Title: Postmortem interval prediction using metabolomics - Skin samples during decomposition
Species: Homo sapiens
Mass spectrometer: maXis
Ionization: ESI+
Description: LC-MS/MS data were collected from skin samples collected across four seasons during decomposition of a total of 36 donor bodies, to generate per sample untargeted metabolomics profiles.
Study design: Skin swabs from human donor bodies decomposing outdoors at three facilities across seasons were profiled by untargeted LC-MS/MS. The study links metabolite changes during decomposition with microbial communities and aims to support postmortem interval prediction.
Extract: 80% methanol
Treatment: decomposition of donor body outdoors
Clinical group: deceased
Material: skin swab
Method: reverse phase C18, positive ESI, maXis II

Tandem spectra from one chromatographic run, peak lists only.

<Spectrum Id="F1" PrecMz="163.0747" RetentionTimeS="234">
<Mz>105.019 105.034</Mz>
<RelativeIntensity>50 100</RelativeIntensity>
</Spectrum>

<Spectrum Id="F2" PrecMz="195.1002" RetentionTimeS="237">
<Mz>177.091 195.096</Mz>
<RelativeIntensity>17 100</RelativeIntensity>
</Spectrum>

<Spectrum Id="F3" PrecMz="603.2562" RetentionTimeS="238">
<Mz>261.106 262.100 263.116 337.099 365.053 365.137 365.205 366.136 367.156 434.208</Mz>
<RelativeIntensity>24 7 3 5 6 100 5 26 4 3</RelativeIntensity>
</Spectrum>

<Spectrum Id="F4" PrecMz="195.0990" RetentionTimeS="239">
<Mz>159.108 177.098 195.096</Mz>
<RelativeIntensity>8 10 100</RelativeIntensity>
</Spectrum>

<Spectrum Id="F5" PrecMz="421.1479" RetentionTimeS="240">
<Mz>101.063 180.958 180.988 233.094 261.079 285.114 313.207 360.185 419.224 421.147</Mz>
<RelativeIntensity>6 6 6 6 7 7 6 5 15 100</RelativeIntensity>
</Spectrum>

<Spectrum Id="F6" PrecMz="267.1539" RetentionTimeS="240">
<Mz>97.991 167.151 187.118 195.110 221.155 233.028 245.025 245.112 248.173 253.029</Mz>
<RelativeIntensity>77 63 85 67 88 71 54 100 55 56</RelativeIntensity>
</Spectrum>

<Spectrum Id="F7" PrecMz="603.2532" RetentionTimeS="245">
<Mz>261.111 262.106 365.137 366.141 367.120</Mz>
<RelativeIntensity>24 4 100 19 3</RelativeIntensity>
</Spectrum>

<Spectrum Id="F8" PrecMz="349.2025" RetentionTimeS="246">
<Mz>161.101 173.105 175.036 215.006 256.135 259.107 267.161 303.019 329.239 349.199</Mz>
<RelativeIntensity>19 29 15 21 14 26 13 14 14 100</RelativeIntensity>
</Spectrum>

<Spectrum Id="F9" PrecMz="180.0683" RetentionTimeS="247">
<Mz>105.033 148.037 151.031 155.040 157.055 163.047 166.061 171.042 173.045 174.057</Mz>
<RelativeIntensity>100 9 13 9 11 10 22 14 19 9</RelativeIntensity>
</Spectrum>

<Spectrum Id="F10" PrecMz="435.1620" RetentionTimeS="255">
<Mz>208.068 235.141 275.121 347.120 366.141 393.221 415.243 433.180 433.236 435.162</Mz>
<RelativeIntensity>3 5 3 5 4 4 3 4 5 100</RelativeIntensity>
</Spectrum>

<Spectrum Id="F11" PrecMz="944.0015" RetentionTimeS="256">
<Mz>235.136 247.148 265.150 305.171 315.122 337.105 373.214 414.074 440.154 663.305</Mz>
<RelativeIntensity>100 61 80 64 71 79 81 69 63 62</RelativeIntensity>
</Spectrum>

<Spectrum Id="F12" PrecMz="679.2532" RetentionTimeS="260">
<Mz>337.101 338.108 365.136 366.138 367.141</Mz>
<RelativeIntensity>54 14 100 21 6</RelativeIntensity>
</Spectrum>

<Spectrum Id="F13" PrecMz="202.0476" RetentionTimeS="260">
<Mz>133.071 138.121 160.075 178.953 202.048</Mz>
<RelativeIntensity>32 27 22 31 100</RelativeIntensity>
</Spectrum>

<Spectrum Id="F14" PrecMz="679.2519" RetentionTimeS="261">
<Mz>337.104 338.106 365.137 366.135 367.145</Mz>
<RelativeIntensity>62 10 100 21 3</RelativeIntensity>
</Spectrum>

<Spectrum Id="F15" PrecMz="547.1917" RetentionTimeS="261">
<Mz>233.010 233.074 337.103 338.047 338.111 339.113</Mz>
<RelativeIntensity>3 11 100 4 22 4</RelativeIntensity>
</Spectrum>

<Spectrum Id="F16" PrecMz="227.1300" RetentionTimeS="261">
<Mz>125.103 149.032 149.060 167.067 192.135 209.124 209.156 211.081 225.081 227.133</Mz>
<RelativeIntensity>20 30 72 34 16 17 30 36 28 100</RelativeIntensity>
</Spectrum>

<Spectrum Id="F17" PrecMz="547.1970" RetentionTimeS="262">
<Mz>233.076 337.105 338.110 339.105</Mz>
<RelativeIntensity>15 100 26 4</RelativeIntensity>
</Spectrum>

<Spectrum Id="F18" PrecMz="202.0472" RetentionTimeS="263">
<Mz>159.938 183.094 185.117</Mz>
<RelativeIntensity>92 64 100</RelativeIntensity>
</Spectrum>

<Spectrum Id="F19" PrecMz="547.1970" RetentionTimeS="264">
<Mz>233.079 337.107 338.067 338.112 339.120</Mz>
<RelativeIntensity>11 100 4 18 5</RelativeIntensity>
</Spectrum>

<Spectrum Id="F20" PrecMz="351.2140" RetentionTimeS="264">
<Mz>133.085 141.161 149.070 223.099 279.139 295.195 332.219 349.152 349.207 351.210</Mz>
<RelativeIntensity>8 9 9 11 9 9 9 11 10 100</RelativeIntensity>
</Spectrum>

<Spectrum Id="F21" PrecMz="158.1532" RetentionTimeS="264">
<Mz>157.086 157.127 158.155</Mz>
<RelativeIntensity>11 22 100</RelativeIntensity>
</Spectrum>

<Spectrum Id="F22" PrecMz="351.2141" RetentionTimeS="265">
<Mz>211.023 235.100 277.219 303.048 309.351 315.164 333.303 334.311 349.126 349.162</Mz>
<RelativeIntensity>45 39 41 38 38 49 42 42 83 100</RelativeIntensity>
</Spectrum>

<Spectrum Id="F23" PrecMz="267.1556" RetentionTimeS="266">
<Mz>97.069 128.115 141.022 173.123 195.081 209.066 209.188 220.146 263.027 267.154</Mz>
<RelativeIntensity>18 14 17 18 14 15 17 15 19 100</RelativeIntensity>
</Spectrum>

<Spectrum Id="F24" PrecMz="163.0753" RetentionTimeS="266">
<Mz>105.032 163.074</Mz>
<RelativeIntensity>21 100</RelativeIntensity>
</Spectrum>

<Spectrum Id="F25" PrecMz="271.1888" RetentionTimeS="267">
<Mz>105.035 117.093 139.057 149.026 155.089 207.173 219.145 247.090 251.162 271.188</Mz>
<RelativeIntensity>10 10 11 13 10 9 10 10 9 100</RelativeIntensity>
</Spectrum>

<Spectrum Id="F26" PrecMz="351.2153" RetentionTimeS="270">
<Mz>133.083 167.139 228.176 263.085 289.183 293.185 332.189 333.190 349.171 351.210</Mz>
<RelativeIntensity>18 12 10 11 11 14 11 13 13 100</RelativeIntensity>
</Spectrum>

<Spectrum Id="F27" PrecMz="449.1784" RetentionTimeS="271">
<Mz>162.065 203.130 229.069 231.106 239.130 241.137 259.154 261.082 333.079 447.171</Mz>
<RelativeIntensity>30 35 40 36 30 100 66 52 54 43</RelativeIntensity>
</Spectrum>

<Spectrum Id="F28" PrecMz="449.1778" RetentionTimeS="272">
<Mz>187.112 195.067 227.085 233.076 241.141 333.107 363.215 369.203 371.178 449.173</Mz>
<RelativeIntensity>15 15 17 16 15 42 17 15 16 100</RelativeIntensity>
</Spectrum>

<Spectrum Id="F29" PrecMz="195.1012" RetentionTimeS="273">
<Mz>102.945 119.082 149.145 193.177 195.098</Mz>
<RelativeIntensity>13 8 9 3 100</RelativeIntensity>
</Spectrum>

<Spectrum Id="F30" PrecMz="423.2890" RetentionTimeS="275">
<Mz>212.106 240.232 241.240 365.337 368.136 407.134 421.078 421.163 421.236 421.307</Mz>
<RelativeIntensity>19 100 26 20 27 19 21 25 38 21</RelativeIntensity>
</Spectrum>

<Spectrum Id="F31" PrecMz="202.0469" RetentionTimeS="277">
<Mz>80.030 184.155 202.049</Mz>
<RelativeIntensity>16 14 100</RelativeIntensity>
</Spectrum>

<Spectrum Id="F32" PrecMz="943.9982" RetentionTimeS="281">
<Mz>97.062 175.033 182.902 267.078 337.087 441.147 501.153 632.185 927.363 943.984</Mz>
<RelativeIntensity>25 24 15 16 21 17 18 15 15 100</RelativeIntensity>
</Spectrum>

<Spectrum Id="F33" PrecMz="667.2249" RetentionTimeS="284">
<Mz>227.148 309.139 337.100 337.191 338.108 351.137 351.177 353.089 353.194 473.283</Mz>
<RelativeIntensity>27 13 100 15 31 14 20 50 21 18</RelativeIntensity>
</Spectrum>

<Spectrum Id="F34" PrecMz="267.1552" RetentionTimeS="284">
<Mz>155.071 155.109 169.120 233.199 234.081 249.190 251.153 251.194 263.058 267.152</Mz>
<RelativeIntensity>17 14 17 19 15 24 10 23 12 100</RelativeIntensity>
</Spectrum>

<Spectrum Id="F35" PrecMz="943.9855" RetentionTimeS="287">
<Mz>150.104 167.102 211.041 337.101 348.947 349.205 369.165 391.072 600.165 943.995</Mz>
<RelativeIntensity>18 15 18 28 17 20 17 20 19 100</RelativeIntensity>
</Spectrum>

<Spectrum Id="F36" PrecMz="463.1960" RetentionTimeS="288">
<Mz>233.054 233.073 234.090 252.125 261.113 347.125 359.205 365.212 461.234 463.192</Mz>
<RelativeIntensity>20 16 14 14 20 22 13 13 16 100</RelativeIntensity>
</Spectrum>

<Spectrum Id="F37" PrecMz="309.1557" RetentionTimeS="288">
<Mz>133.067 189.102 192.054 195.089 205.055 273.189 303.178 305.138 307.162 309.155</Mz>
<RelativeIntensity>29 34 33 25 24 34 30 37 37 100</RelativeIntensity>
</Spectrum>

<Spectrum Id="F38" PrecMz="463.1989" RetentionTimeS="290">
<Mz>194.112 217.067 224.051 268.166 306.243 341.153 371.156 443.262 446.883 463.201</Mz>
<RelativeIntensity>14 16 14 19 15 15 16 15 18 100</RelativeIntensity>
</Spectrum>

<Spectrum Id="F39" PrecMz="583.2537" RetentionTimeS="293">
<Mz>201.130 261.147 265.119 267.154 337.103 337.177 337.217 338.100 351.250 354.175</Mz>
<RelativeIntensity>9 9 7 15 100 7 8 11 7 8</RelativeIntensity>
</Spectrum>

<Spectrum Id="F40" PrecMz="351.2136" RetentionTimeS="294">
<Mz>125.094 195.093 233.077 234.150 279.231 281.119 297.234 333.249 335.238 349.205</Mz>
<RelativeIntensity>37 37 54 48 100 40 62 39 46 93</RelativeIntensity>
</Spectrum>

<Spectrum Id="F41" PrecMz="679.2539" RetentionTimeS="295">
<Mz>337.104 338.103 365.135 366.138 367.134 367.156</Mz>
<RelativeIntensity>47 10 100 33 3 3</RelativeIntensity>
</Spectrum>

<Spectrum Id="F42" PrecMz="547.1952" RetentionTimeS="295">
<Mz>233.075 234.083 337.103 338.111</Mz>
<RelativeIntensity>18 4 100 19</RelativeIntensity>
</Spectrum>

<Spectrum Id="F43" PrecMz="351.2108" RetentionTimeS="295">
<Mz>148.009 221.054 247.097 261.055 299.241 332.225 333.205 349.088 349.193 351.210</Mz>
<RelativeIntensity>8 7 10 16 10 8 16 11 8 100</RelativeIntensity>
</Spectrum>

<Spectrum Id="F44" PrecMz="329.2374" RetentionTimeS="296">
<Mz>95.080 129.070 130.050 147.082 149.059 175.079 265.217 266.218 327.131 327.254</Mz>
<RelativeIntensity>20 47 100 31 52 25 49 20 21 50</RelativeIntensity>
</Spectrum>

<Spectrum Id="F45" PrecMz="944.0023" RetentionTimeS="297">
<Mz>265.200 355.274 383.175 432.951 455.036 457.171 542.153 743.204 835.702 943.991</Mz>
<RelativeIntensity>25 19 19 22 18 18 20 21 19 100</RelativeIntensity>
</Spectrum>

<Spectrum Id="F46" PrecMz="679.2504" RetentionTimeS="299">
<Mz>337.105 338.111 365.135 366.141</Mz>
<RelativeIntensity>47 10 100 28</RelativeIntensity>
</Spectrum>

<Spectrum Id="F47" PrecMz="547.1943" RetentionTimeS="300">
<Mz>233.071 234.083 337.005 337.040 337.103 338.055 338.105 339.103 545.335</Mz>
<RelativeIntensity>17 4 4 6 100 6 24 3 3</RelativeIntensity>
</Spectrum>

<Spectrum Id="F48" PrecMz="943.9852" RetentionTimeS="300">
<Mz>228.047 233.085 256.135 319.184 337.198 417.279 437.195 571.353 896.316 943.973</Mz>
<RelativeIntensity>27 26 33 29 25 33 33 25 28 100</RelativeIntensity>
</Spectrum>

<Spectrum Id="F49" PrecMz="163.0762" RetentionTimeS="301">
<Mz>105.033 106.039 127.115 163.079</Mz>
<RelativeIntensity>46 19 19 100</RelativeIntensity>
</Spectrum>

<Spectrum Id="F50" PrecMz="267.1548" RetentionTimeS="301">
<Mz>96.090 101.023 161.098 166.000 191.102 249.130 251.155 251.177 265.106 267.153</Mz>
<RelativeIntensity>11 11 10 11 9 8 11 15 11 100</RelativeIntensity>
</Spectrum>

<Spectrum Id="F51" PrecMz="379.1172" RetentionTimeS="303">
<Mz>145.105 155.115 181.021 196.084 264.165 283.126 363.211 369.219 376.979 377.209</Mz>
<RelativeIntensity>63 58 90 100 59 59 57 59 58 58</RelativeIntensity>
</Spectrum>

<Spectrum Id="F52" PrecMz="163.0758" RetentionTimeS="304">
<Mz>105.037 163.073</Mz>
<RelativeIntensity>64 100</RelativeIntensity>
</Spectrum>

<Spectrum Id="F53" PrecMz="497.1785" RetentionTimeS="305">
<Mz>238.098 267.169 275.195 291.038 294.137 381.096 463.363 479.305 495.212 497.185</Mz>
<RelativeIntensity>14 17 19 16 14 15 22 14 18 100</RelativeIntensity>
</Spectrum>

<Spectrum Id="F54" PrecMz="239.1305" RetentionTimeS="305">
<Mz>105.036 105.994 117.092 118.049 163.074 211.061 221.180 223.100 229.972 233.066</Mz>
<RelativeIntensity>43 12 40 11 100 11 8 22 17 3</RelativeIntensity>
</Spectrum>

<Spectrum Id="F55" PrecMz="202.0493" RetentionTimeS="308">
<Mz>171.036 183.040 183.130 202.048</Mz>
<RelativeIntensity>15 10 8 100</RelativeIntensity>
</Spectrum>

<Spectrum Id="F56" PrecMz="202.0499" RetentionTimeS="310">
<Mz>87.031 167.111 202.046</Mz>
<RelativeIntensity>6 11 100</RelativeIntensity>
</Spectrum>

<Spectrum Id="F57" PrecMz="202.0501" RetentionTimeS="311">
<Mz>132.101 184.100 202.053</Mz>
<RelativeIntensity>16 15 100</RelativeIntensity>
</Spectrum>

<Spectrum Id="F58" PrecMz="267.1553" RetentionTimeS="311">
<Mz>91.054 98.071 139.022 139.121 167.149 250.155 251.192 261.106 265.264 267.153</Mz>
<RelativeIntensity>22 25 22 21 16 17 25 17 23 100</RelativeIntensity>
</Spectrum>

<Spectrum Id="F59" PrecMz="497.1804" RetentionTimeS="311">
<Mz>163.107 177.119 245.128 261.046 261.112 337.097 337.122 353.206 478.333 495.252</Mz>
<RelativeIntensity>53 46 51 52 100 85 76 43 46 56</RelativeIntensity>
</Spectrum>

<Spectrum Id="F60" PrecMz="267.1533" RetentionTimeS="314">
<Mz>95.088 107.035 177.132 205.201 238.193 248.139 263.065 263.083 265.144 267.152</Mz>
<RelativeIntensity>21 17 14 17 17 18 23 24 13 100</RelativeIntensity>
</Spectrum>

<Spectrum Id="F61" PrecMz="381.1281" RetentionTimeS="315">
<Mz>99.044 104.048 197.148 209.111 248.917 277.083 311.130 311.202 379.191 381.126</Mz>
<RelativeIntensity>14 15 18 16 18 17 27 14 16 100</RelativeIntensity>
</Spectrum>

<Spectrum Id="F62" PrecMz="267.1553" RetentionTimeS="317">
<Mz>137.066 151.148 154.123 168.076 179.071 197.122 249.159 251.182 262.110 267.154</Mz>
<RelativeIntensity>12 17 11 11 14 11 16 14 11 100</RelativeIntensity>
</Spectrum>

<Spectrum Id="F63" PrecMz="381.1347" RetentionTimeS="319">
<Mz>98.982 160.069 221.072 265.218 267.155 308.120 311.104 313.203 353.210 379.195</Mz>
<RelativeIntensity>61 38 49 41 46 39 43 79 43 100</RelativeIntensity>
</Spectrum>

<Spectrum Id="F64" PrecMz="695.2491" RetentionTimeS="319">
<Mz>213.119 219.134 337.103 380.208 381.060 381.086 381.133 382.134 437.190 693.458</Mz>
<RelativeIntensity>15 16 40 15 25 25 100 25 16 19</RelativeIntensity>
</Spectrum>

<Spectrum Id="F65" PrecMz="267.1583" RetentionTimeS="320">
<Mz>127.110 226.076 244.063 245.087 247.236 250.214 265.180 265.267</Mz>
<RelativeIntensity>92 65 100 40 63 76 43 79</RelativeIntensity>
</Spectrum>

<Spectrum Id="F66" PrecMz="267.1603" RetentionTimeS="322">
<Mz>83.090 105.030 109.106 111.945 209.099 245.035 247.239 249.110 265.082 265.266</Mz>
<RelativeIntensity>77 93 100 63 69 76 49 61 76 100</RelativeIntensity>
</Spectrum>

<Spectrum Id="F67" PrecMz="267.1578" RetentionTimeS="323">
<Mz>97.107 99.079 143.072 155.108 197.004 239.113 239.993 245.111 248.147 267.154</Mz>
<RelativeIntensity>13 15 14 14 8 10 9 14 10 100</RelativeIntensity>
</Spectrum>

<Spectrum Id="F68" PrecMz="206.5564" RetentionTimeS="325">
<Mz>105.014 105.033 106.031 107.056 178.972 178.994 197.007 200.979</Mz>
<RelativeIntensity>26 100 14 12 15 10 17 10</RelativeIntensity>
</Spectrum>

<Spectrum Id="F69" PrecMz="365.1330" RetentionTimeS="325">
<Mz>87.046 105.029 139.997 154.183 160.097 165.078 187.141 209.080 309.265 365.131</Mz>
<RelativeIntensity>8 9 5 2 9 5 5 7 8 100</RelativeIntensity>
</Spectrum>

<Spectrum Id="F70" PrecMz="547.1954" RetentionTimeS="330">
<Mz>233.075 337.107 338.105 339.101</Mz>
<RelativeIntensity>20 100 20 6</RelativeIntensity>
</Spectrum>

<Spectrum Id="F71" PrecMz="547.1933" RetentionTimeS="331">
<Mz>233.077 337.105 338.105</Mz>
<RelativeIntensity>17 100 16</RelativeIntensity>
</Spectrum>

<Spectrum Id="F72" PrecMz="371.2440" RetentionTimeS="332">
<Mz>115.074 125.100 225.086 227.131 270.153 271.102 274.124 301.096 349.153 371.243</Mz>
<RelativeIntensity>12 16 12 20 16 12 16 12 19 100</RelativeIntensity>
</Spectrum>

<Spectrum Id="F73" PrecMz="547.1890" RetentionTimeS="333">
<Mz>233.079 337.105 338.106</Mz>
<RelativeIntensity>13 100 16</RelativeIntensity>
</Spectrum>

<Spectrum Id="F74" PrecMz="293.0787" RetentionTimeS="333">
<Mz>95.052 105.032 205.104 257.213 275.199 277.199 277.228 291.170 291.189 293.080</Mz>
<RelativeIntensity>23 17 16 21 17 15 16 16 24 100</RelativeIntensity>
</Spectrum>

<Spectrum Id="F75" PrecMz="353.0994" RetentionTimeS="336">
<Mz>142.163 153.032 221.006 233.075 234.082 337.195 351.077 351.158 351.187 351.224</Mz>
<RelativeIntensity>5 5 5 100 28 5 5 9 6 6</RelativeIntensity>
</Spectrum>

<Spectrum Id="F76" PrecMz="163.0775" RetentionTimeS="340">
<Mz>105.034 163.077</Mz>
<RelativeIntensity>50 100</RelativeIntensity>
</Spectrum>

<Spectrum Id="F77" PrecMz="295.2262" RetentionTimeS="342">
<Mz>96.086 165.124 179.152 197.012 237.231 275.169 277.174 277.211 293.162 295.223</Mz>
<RelativeIntensity>13 11 12 18 11 12 26 12 18 100</RelativeIntensity>
</Spectrum>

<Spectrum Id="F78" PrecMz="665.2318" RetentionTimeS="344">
<Mz>337.102 338.073 338.106 339.108 351.008 351.120 352.119 353.084 353.118</Mz>
<RelativeIntensity>83 4 10 4 4 100 27 6 4</RelativeIntensity>
</Spectrum>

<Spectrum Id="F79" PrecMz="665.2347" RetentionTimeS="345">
<Mz>337.035 337.103 338.104 351.119 352.125 353.092 353.128</Mz>
<RelativeIntensity>4 75 15 100 21 4 4</RelativeIntensity>
</Spectrum>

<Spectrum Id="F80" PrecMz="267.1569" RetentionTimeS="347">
<Mz>97.092 191.187 197.114 223.208 227.187 236.996 251.197 263.894 265.146 267.160</Mz>
<RelativeIntensity>29 11 21 5 18 23 33 9 14 100</RelativeIntensity>
</Spectrum>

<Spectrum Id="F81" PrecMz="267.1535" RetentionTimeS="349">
<Mz>83.051 98.985 149.131 167.118 227.027 231.213 233.149 249.213 263.114 267.156</Mz>
<RelativeIntensity>16 17 11 10 14 11 11 11 10 100</RelativeIntensity>
</Spectrum>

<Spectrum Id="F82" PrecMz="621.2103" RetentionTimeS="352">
<Mz>195.103 248.900 307.159 307.185 307.234 337.104 338.115 353.159 442.352 619.334</Mz>
<RelativeIntensity>17 15 14 15 15 100 28 15 15 23</RelativeIntensity>
</Spectrum>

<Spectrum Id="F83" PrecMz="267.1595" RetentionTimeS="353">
<Mz>83.074 105.071 113.963 149.134 165.121 171.128 203.176 225.068 249.231 251.180</Mz>
<RelativeIntensity>100 93 75 69 100 64 68 67 81 78</RelativeIntensity>
</Spectrum>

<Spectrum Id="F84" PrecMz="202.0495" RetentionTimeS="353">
<Mz>113.096 123.086 202.048</Mz>
<RelativeIntensity>20 8 100</RelativeIntensity>
</Spectrum>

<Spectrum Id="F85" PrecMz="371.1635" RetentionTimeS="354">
<Mz>92.065 96.088 107.073 183.097 231.067 259.125 289.251 328.167 346.229 371.162</Mz>
<RelativeIntensity>28 29 44 32 42 17 20 23 22 100</RelativeIntensity>
</Spectrum>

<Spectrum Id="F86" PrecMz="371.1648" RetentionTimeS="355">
<Mz>149.065 247.241 252.114 311.183 333.267 345.064 346.207 369.127 369.294 371.167</Mz>
<RelativeIntensity>18 15 15 16 16 16 15 15 20 100</RelativeIntensity>
</Spectrum>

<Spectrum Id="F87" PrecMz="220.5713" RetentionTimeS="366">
<Mz>105.008 105.035 155.988 160.996 163.071 178.122 178.996 197.013 200.979 214.958</Mz>
<RelativeIntensity>14 100 20 11 41 9 13 11 21 13</RelativeIntensity>
</Spectrum>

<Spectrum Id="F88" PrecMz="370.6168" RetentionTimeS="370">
<Mz>105.034 106.037 163.048 163.075 164.083 191.013 233.009 283.269 319.217 368.146</Mz>
<RelativeIntensity>100 16 25 64 23 12 11 12 11 16</RelativeIntensity>
</Spectrum>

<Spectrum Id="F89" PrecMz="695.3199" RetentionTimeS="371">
<Mz>311.063 334.166 335.161 353.175 355.286 365.139 678.309 693.398 693.477 695.325</Mz>
<RelativeIntensity>21 16 19 34 17 32 16 29 52 100</RelativeIntensity>
</Spectrum>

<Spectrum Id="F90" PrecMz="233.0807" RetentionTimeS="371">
<Mz>105.012 105.035 160.981 178.999 183.991 197.017 215.014 216.023 216.170 233.081</Mz>
<RelativeIntensity>14 77 37 8 5 24 12 13 4 100</RelativeIntensity>
</Spectrum>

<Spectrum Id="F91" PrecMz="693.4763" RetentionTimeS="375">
<Mz>133.087 177.112 291.230 337.102 338.110 353.217 365.133 380.168 539.276 693.471</Mz>
<RelativeIntensity>15 13 10 39 7 7 13 7 7 100</RelativeIntensity>
</Spectrum>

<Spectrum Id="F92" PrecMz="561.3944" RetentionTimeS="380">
<Mz>133.086 163.076 171.097 227.123 262.110 267.158 371.232 397.232 541.346 561.390</Mz>
<RelativeIntensity>6 6 7 14 6 10 23 10 6 100</RelativeIntensity>
</Spectrum>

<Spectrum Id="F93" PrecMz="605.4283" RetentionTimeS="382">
<Mz>249.132 261.104 307.224 308.307 319.222 337.078 337.107 365.132 366.139 605.422</Mz>
<RelativeIntensity>4 5 7 4 9 4 6 23 7 100</RelativeIntensity>
</Spectrum>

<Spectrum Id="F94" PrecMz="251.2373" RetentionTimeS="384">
<Mz>100.084 141.123 155.146 169.140 169.163 170.164 183.083 233.221 247.089 251.241</Mz>
<RelativeIntensity>8 7 8 6 13 10 6 13 8 100</RelativeIntensity>
</Spectrum>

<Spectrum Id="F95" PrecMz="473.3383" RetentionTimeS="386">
<Mz>85.102 89.062 127.148 177.113 221.137 261.103 427.285 427.321 457.339 471.328</Mz>
<RelativeIntensity>43 64 96 100 49 55 45 54 42 47</RelativeIntensity>
</Spectrum>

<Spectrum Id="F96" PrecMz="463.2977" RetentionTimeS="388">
<Mz>90.067 91.065 133.087 179.146 251.134 284.194 303.105 333.172 351.185 463.300</Mz>
<RelativeIntensity>6 5 12 6 6 6 5 6 8 100</RelativeIntensity>
</Spectrum>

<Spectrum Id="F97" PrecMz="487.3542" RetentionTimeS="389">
<Mz>90.062 111.115 133.086 221.143 222.143 275.148 289.163 485.273 485.346 487.360</Mz>
<RelativeIntensity>2 3 5 2 2 2 2 2 12 100</RelativeIntensity>
</Spectrum>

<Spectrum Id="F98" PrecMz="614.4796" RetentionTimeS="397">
<Mz>133.086 177.114 221.148 319.231 327.207 415.228 415.257 597.460 598.453 614.477</Mz>
<RelativeIntensity>12 7 3 2 4 2 3 18 3 100</RelativeIntensity>
</Spectrum>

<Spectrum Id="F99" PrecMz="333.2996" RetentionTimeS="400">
<Mz>89.063 105.034 109.095 113.134 133.083 141.145 149.054 151.098 235.198 331.167</Mz>
<RelativeIntensity>27 27 28 25 44 27 96 100 26 26</RelativeIntensity>
</Spectrum>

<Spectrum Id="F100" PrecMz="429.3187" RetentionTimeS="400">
<Mz>89.067 133.088 177.119 239.179 393.328 411.302 411.352 412.360 413.309 429.321</Mz>
<RelativeIntensity>6 4 4 6 5 4 8 6 4 100</RelativeIntensity>
</Spectrum>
